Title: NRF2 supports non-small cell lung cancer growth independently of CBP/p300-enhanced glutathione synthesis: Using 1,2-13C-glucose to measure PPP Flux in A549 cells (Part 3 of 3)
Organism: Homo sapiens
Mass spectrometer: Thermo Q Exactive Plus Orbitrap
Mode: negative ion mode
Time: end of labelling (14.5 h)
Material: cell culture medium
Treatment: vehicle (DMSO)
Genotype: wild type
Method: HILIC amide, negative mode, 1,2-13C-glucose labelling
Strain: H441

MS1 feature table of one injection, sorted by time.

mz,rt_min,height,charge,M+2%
244.357,4.95,8.8e4,-,-
292.033,4.95,8.4e4,-,-
135.944,4.96,1.1e6,-,-
311.169,4.96,1.8e5,-,-
78.958,4.96,4.2e5,-,-
125.899,4.96,2.2e5,-,-
325.184,4.96,1.5e5,-,-
116.923,4.96,1.3e5,-,-
379.065,4.96,9.0e4,-,-
116.933,4.97,4.2e5,-,-
116.886,4.97,1.5e5,-,-
228.704,4.97,9.1e4,-,-
248.846,4.97,9.2e4,-,-
286.912,4.98,3.8e5,-,-
577.589,4.98,8.8e4,-,-
351.860,4.98,1.4e5,-,-
420.902,4.99,9.8e4,-,-
293.786,4.99,8.4e4,-,-
125.899,5.00,1.9e5,-,-
116.887,5.00,1.4e5,-,-
135.944,5.01,1.1e6,-,-
210.931,5.01,6.0e5,-,-
169.876,5.01,2.2e5,-,-
378.814,5.02,1.0e5,-,-
155.063,5.03,8.7e4,-,-
116.933,5.03,3.9e5,-,-
505.088,5.03,8.1e4,-,-
116.968,5.04,1.3e5,-,-
324.914,5.04,7.9e4,-,-
249.100,5.04,8.7e4,-,-
125.899,5.04,2.7e5,-,-
391.908,5.05,2.5e5,-,-
169.876,5.06,2.1e5,-,-
288.909,5.06,1.6e5,-,-
116.923,5.06,1.4e5,-,-
125.899,5.06,2.0e5,-,-
217.011,5.06,1.7e5,-,-
265.148,5.06,7.8e4,-,-
137.026,5.07,7.7e4,-,-
135.944,5.07,1.2e6,-,-
384.060,5.07,1.1e5,-,-
116.886,5.08,1.4e5,-,-
125.899,5.08,2.2e5,-,-
142.015,5.08,4.6e5,-,-
518.752,5.08,1.2e5,-,-
216.992,5.08,8.4e4,-,-
309.101,5.08,7.7e4,-,-
116.933,5.09,4.1e5,-,-
310.648,5.09,9.0e4,-,-
169.876,5.09,2.1e5,-,-
116.923,5.09,1.4e5,-,-
226.874,5.09,8.3e4,-,-
248.846,5.11,8.4e4,-,-
95.951,5.11,7.2e5,-,-
169.992,5.11,7.8e4,-,-
407.081,5.12,9.1e4,-,-
116.933,5.12,4.3e5,-,-
250.981,5.12,3.1e5,-,-
292.891,5.12,2.7e5,-,-
60.018,5.12,1.9e5,-,-
389.063,5.12,1.2e5,-,-
255.196,5.12,8.2e4,-,-
373.897,5.12,7.7e4,-,-
99.924,5.13,2.3e5,-,-
125.899,5.13,2.2e5,-,-
383.568,5.13,2.0e5,-,-
217.011,5.13,1.7e5,-,-
116.968,5.13,1.4e5,-,-
250.695,5.13,9.9e4,-,-
155.063,5.13,9.5e4,-,-
249.100,5.13,8.6e4,-,-
60.031,5.13,1.6e5,-,-
315.928,5.14,1.7e5,-,-
137.026,5.14,9.4e4,-,-
336.898,5.14,1.1e5,-,-
388.812,5.15,1.7e5,-,-
303.013,5.15,1.4e5,-,-
383.066,5.16,4.6e5,-,-
99.924,5.16,2.1e5,-,-
169.876,5.16,2.4e5,-,-
388.562,5.16,2.0e5,-,-
372.319,5.16,7.8e4,-,-
283.537,5.17,8.2e4,-,-
173.003,5.17,2.2e5,-,-
510.762,5.17,1.0e5,-,-
183.138,5.17,8.2e4,-,-
120.021,5.18,3.2e5,-,-
116.923,5.19,1.3e5,-,-
518.418,5.19,9.2e4,-,-
137.985,5.19,8.2e4,-,-
211.931,5.19,7.8e4,-,-
252.978,5.20,1.3e5,-,-
142.015,5.20,3.3e5,-,-
306.251,5.20,8.6e4,-,-
125.899,5.20,2.5e5,-,-
154.938,5.20,1.0e5,-,-
456.995,5.20,1.0e5,-,-
248.846,5.21,9.1e4,-,-
237.364,5.21,8.0e4,-,-
510.762,5.21,9.7e4,-,-
511.090,5.22,2.5e5,3,-
310.902,5.23,3.9e5,-,-
511.759,5.23,1.7e5,3,-
389.063,5.23,1.0e5,-,-
120.021,5.23,3.5e5,-,-
256.961,5.23,3.0e5,-,-
217.011,5.23,1.6e5,-,-
132.867,5.23,1.3e5,-,-
378.563,5.23,9.0e4,-,-
105.018,5.23,8.5e4,-,-
125.899,5.24,2.7e5,-,-
155.063,5.24,9.9e4,-,-
116.923,5.24,1.2e5,-,-
518.752,5.24,9.7e4,-,-
279.997,5.24,8.2e4,-,-
62.003,5.25,2.5e5,-,-
116.968,5.25,1.3e5,-,-
346.260,5.25,8.9e4,-,-
249.100,5.25,8.1e4,-,-
116.933,5.25,4.6e5,-,-
383.317,5.25,3.5e5,-,-
382.820,5.25,1.2e5,-,-
155.007,5.25,1.2e5,-,-
218.963,5.25,9.3e4,-,-
169.876,5.26,2.0e5,-,-
410.585,5.26,7.8e4,-,-
383.818,5.27,1.6e5,-,-
518.418,5.27,1.0e5,-,-
125.899,5.27,2.6e5,-,-
233.924,5.27,1.9e5,-,-
120.021,5.28,2.3e5,-,-
116.923,5.28,1.1e5,-,-
105.988,5.29,9.8e4,-,-
95.980,5.29,8.0e4,-,-
297.280,5.29,9.6e4,-,-
116.933,5.30,4.4e5,-,-
224.877,5.30,2.0e5,-,-
234.921,5.31,1.2e5,-,-
297.153,5.31,1.0e5,-,-
214.968,5.31,9.5e4,-,-
116.923,5.31,1.1e5,-,-
389.314,5.31,8.4e4,-,-
217.011,5.32,1.7e5,-,-
125.899,5.32,2.2e5,-,-
115.002,5.32,2.5e5,-,-
169.876,5.32,2.2e5,-,-
248.846,5.32,8.6e4,-,-
193.035,5.32,8.3e4,-,-
116.933,5.33,5.0e5,-,-
311.902,5.33,8.5e4,-,-
228.370,5.33,1.0e5,-,-
238.950,5.33,9.9e4,-,-
139.937,5.33,9.6e4,-,-
183.138,5.34,8.0e4,-,-
389.713,5.34,7.8e4,-,-
209.934,5.34,1.7e5,-,-
120.021,5.35,2.2e5,-,-
307.957,5.35,9.5e4,-,-
169.876,5.36,1.9e5,-,-
143.990,5.36,8.1e4,-,-
125.899,5.37,2.6e5,-,-
120.021,5.37,2.4e5,-,-
217.011,5.37,1.4e5,-,-
295.920,5.37,1.3e5,-,-
116.887,5.37,1.0e5,-,-
142.517,5.37,8.4e4,-,-
220.970,5.38,1.6e5,-,-
304.928,5.38,1.0e5,-,-
155.063,5.38,9.7e4,-,-
169.876,5.38,1.6e5,-,-
116.968,5.38,1.2e5,-,-
176.842,5.39,1.0e5,-,-
216.992,5.39,8.5e4,-,-
116.933,5.40,4.9e5,-,-
316.982,5.40,1.1e5,-,-
325.967,5.40,8.7e4,-,-
137.026,5.40,1.1e5,-,-
310.648,5.40,9.2e4,-,-
382.820,5.40,8.4e4,-,-
371.393,5.40,7.8e4,-,-
137.939,5.41,5.1e5,-,-
116.886,5.41,1.2e5,-,-
371.058,5.42,1.1e5,-,-
120.020,5.42,2.6e5,-,-
339.327,5.42,7.9e4,-,-
383.567,5.43,2.2e5,-,-
389.063,5.43,1.0e5,-,-
217.011,5.43,1.7e5,-,-
248.987,5.43,1.1e5,-,-
306.251,5.43,9.8e4,-,-
136.990,5.44,5.4e5,-,-
116.923,5.44,1.1e5,-,-
155.063,5.45,1.0e5,-,-
116.933,5.45,4.9e5,-,-
116.968,5.45,1.2e5,-,-
94.979,5.46,1.2e6,-,-
116.923,5.46,1.2e5,-,-
60.014,5.46,1.1e5,-,-
125.899,5.47,2.5e5,-,-
169.876,5.47,1.8e5,-,-
278.999,5.47,1.1e5,-,-
355.978,5.48,2.3e5,-,-
60.019,5.48,2.3e5,-,-
278.000,5.48,9.8e5,-,-
120.021,5.48,1.9e5,-,-
60.001,5.48,1.6e5,-,-
248.962,5.49,8.1e4,-,-
125.899,5.49,2.3e5,-,-
116.933,5.50,4.5e5,-,-
169.876,5.50,1.9e5,-,-
116.923,5.50,9.5e4,-,-
371.058,5.50,8.4e4,-,-
217.011,5.51,1.7e5,-,-
137.026,5.51,9.9e4,-,-
116.933,5.51,4.4e5,-,-
76.969,5.51,1.4e5,-,-
389.063,5.51,1.0e5,-,-
116.968,5.52,1.2e5,-,-
116.923,5.52,1.0e5,-,-
125.899,5.53,2.4e5,-,-
94.979,5.53,1.1e6,1,-
384.724,5.53,1.9e5,-,-
116.923,5.54,9.7e4,-,-
116.887,5.55,1.0e5,-,-
154.940,5.55,8.8e4,-,-
94.979,5.55,1.2e6,-,-
155.063,5.55,9.9e4,-,-
62.003,5.55,2.6e5,-,-
226.874,5.56,8.5e4,-,-
217.011,5.56,1.7e5,-,-
62.984,5.57,1.2e5,-,-
566.598,5.57,7.8e4,-,-
217.011,5.59,1.8e5,-,-
154.994,5.59,1.5e5,-,-
342.925,5.59,8.2e4,-,-
135.944,5.59,1.2e6,-,-
116.933,5.59,5.1e5,-,-
125.899,5.59,2.4e5,-,-
169.876,5.59,1.9e5,-,-
200.022,5.60,1.2e5,-,-
60.001,5.61,1.6e5,-,-
217.011,5.61,1.3e5,-,-
125.899,5.62,2.3e5,-,-
116.968,5.63,9.9e4,-,-
155.064,5.63,9.0e4,-,-
95.980,5.63,7.9e4,-,-
125.899,5.64,1.9e5,-,-
120.021,5.64,1.6e5,-,-
116.923,5.64,1.2e5,-,-
116.887,5.64,1.0e5,-,-
169.876,5.65,1.6e5,-,-
125.899,5.66,2.5e5,-,-
120.021,5.67,1.1e5,-,-
226.876,5.68,8.2e4,-,-
125.899,5.68,2.6e5,-,-
217.011,5.68,1.5e5,-,-
116.933,5.68,4.3e5,-,-
134.864,5.68,8.3e4,-,-
94.979,5.69,1.1e6,-,-
135.944,5.69,1.1e6,-,-
169.876,5.69,1.8e5,-,-
60.019,5.69,2.4e5,-,-
306.251,5.69,8.5e4,-,-
116.923,5.70,9.0e4,-,-
155.008,5.71,9.6e4,-,-
116.968,5.71,9.9e4,-,-
155.063,5.71,9.9e4,-,-
99.924,5.72,1.6e5,-,-
60.031,5.72,1.5e5,-,-
327.086,5.72,1.3e5,-,-
60.019,5.72,2.5e5,-,-
116.924,5.72,8.1e4,-,-
378.065,5.72,8.0e4,-,-
125.899,5.73,2.5e5,-,-
94.979,5.74,1.0e6,1,-
60.019,5.75,2.3e5,-,-
116.933,5.76,4.3e5,-,-
383.317,5.77,1.9e5,2,-
154.938,5.77,9.4e4,-,-
116.933,5.79,4.0e5,-,-
135.944,5.79,8.4e5,-,-
61.019,5.79,1.5e5,-,-
383.567,5.81,1.2e5,-,-
155.063,5.81,1.0e5,-,-
388.561,5.82,8.2e4,-,-
116.933,5.82,4.4e5,-,-
217.011,5.83,1.2e5,-,-
65.013,5.84,9.7e5,-,-
116.933,5.84,3.8e5,-,-
125.899,5.84,2.8e5,-,-
354.086,5.86,1.0e5,-,-
169.876,5.87,1.8e5,-,-
369.097,5.87,1.4e5,-,-
469.160,5.87,1.4e5,-,-
125.899,5.88,2.8e5,-,-
154.994,5.88,1.4e5,-,-
175.060,5.89,8.1e4,-,-
398.123,5.90,3.9e5,-,-
125.899,5.91,3.0e5,-,-
217.011,5.92,1.3e5,-,-
125.899,5.93,3.2e5,-,-
169.876,5.93,1.8e5,-,-
173.103,5.94,2.3e5,-,-
295.085,5.94,1.1e5,-,-
293.176,5.94,1.7e5,-,-
62.003,5.94,1.4e5,-,-
155.064,5.94,8.8e4,-,-
154.940,5.96,8.0e4,-,-
425.123,5.97,2.9e5,-,-
186.076,5.97,1.4e5,-,-
496.160,5.97,8.6e4,-,-
224.989,5.97,4.1e5,-,-
155.063,5.97,1.0e5,-,-
226.985,5.97,9.6e4,-,-
123.901,6.00,8.5e5,-,-
65.013,6.01,1.0e6,1,-
125.899,6.02,2.6e5,-,-
169.876,6.02,1.8e5,-,-
511.425,6.03,8.2e4,-,-
116.933,6.03,4.2e5,-,-
154.938,6.03,1.0e5,-,-
137.026,6.03,9.5e4,-,-
135.944,6.04,8.1e5,-,-
305.023,6.04,8.1e4,-,-
94.979,6.04,1.2e6,-,-
217.011,6.05,1.3e5,-,-
154.994,6.05,1.3e5,-,-
135.944,6.06,1.0e6,-,-
118.926,6.06,3.5e5,-,-
116.933,6.08,4.1e5,-,-
248.986,6.08,7.7e4,-,-
125.899,6.09,2.3e5,-,-
115.002,6.09,2.5e5,-,-
116.933,6.09,4.1e5,-,-
329.030,6.09,2.0e5,-,-
76.969,6.10,1.3e5,-,-
511.090,6.10,9.4e4,-,-
383.568,6.10,1.3e5,-,-
155.063,6.11,1.1e5,-,-
116.923,6.11,8.2e4,-,-
377.062,6.12,4.1e5,3,-
125.899,6.12,2.5e5,-,-
282.795,6.12,9.3e4,-,-
364.562,6.12,8.2e4,-,-
114.935,6.12,1.0e6,-,-
116.933,6.12,4.0e5,-,-
384.389,6.12,1.1e5,-,-
388.561,6.12,8.6e4,-,-
217.011,6.13,1.3e5,-,-
60.031,6.13,1.5e5,-,-
288.040,6.13,8.2e4,-,-
137.026,6.15,1.0e5,-,-
116.968,6.16,1.1e5,-,-
116.923,6.16,9.3e4,-,-
116.923,6.16,9.1e4,-,-
217.011,6.16,1.2e5,-,-
132.867,6.16,1.1e5,-,-
60.019,6.17,2.5e5,-,-
116.933,6.18,4.2e5,-,-
112.954,6.18,3.2e5,-,-
125.899,6.18,1.9e5,-,-
155.007,6.18,1.0e5,-,-
94.979,6.18,1.2e6,-,-
142.016,6.18,1.5e5,-,-
146.907,6.18,8.9e4,-,-
137.026,6.18,8.2e4,-,-
243.033,6.19,1.8e5,-,-
217.011,6.21,1.7e5,-,-
383.317,6.21,1.5e5,-,-
155.064,6.22,9.4e4,-,-
99.924,6.22,1.8e5,-,-
116.969,6.22,9.5e4,-,-
116.933,6.23,4.1e5,-,-
137.026,6.23,9.9e4,-,-
164.011,6.23,3.5e5,-,-
365.054,6.24,2.9e5,2,-
154.939,6.24,1.0e5,-,-
61.019,6.24,1.5e5,-,-
384.724,6.24,8.9e4,-,-
383.066,6.25,1.9e5,-,-
125.899,6.26,2.2e5,-,-
60.031,6.26,1.6e5,-,-
155.063,6.26,1.0e5,-,-
116.968,6.27,9.9e4,-,-
116.923,6.28,1.1e5,-,-
155.007,6.28,9.9e4,-,-
364.562,6.28,8.2e4,-,-
282.545,6.28,1.8e5,-,-
76.969,6.29,1.2e5,-,-
288.040,6.29,9.0e4,-,-
217.011,6.29,1.4e5,-,-
116.933,6.31,3.8e5,-,-
62.003,6.31,2.4e5,-,-
76.969,6.31,1.3e5,-,-
155.063,6.31,1.0e5,-,-
116.968,6.31,1.0e5,-,-
197.154,6.31,8.8e4,-,-
125.899,6.32,2.2e5,-,-
114.935,6.33,9.3e5,-,-
217.011,6.33,1.3e5,-,-
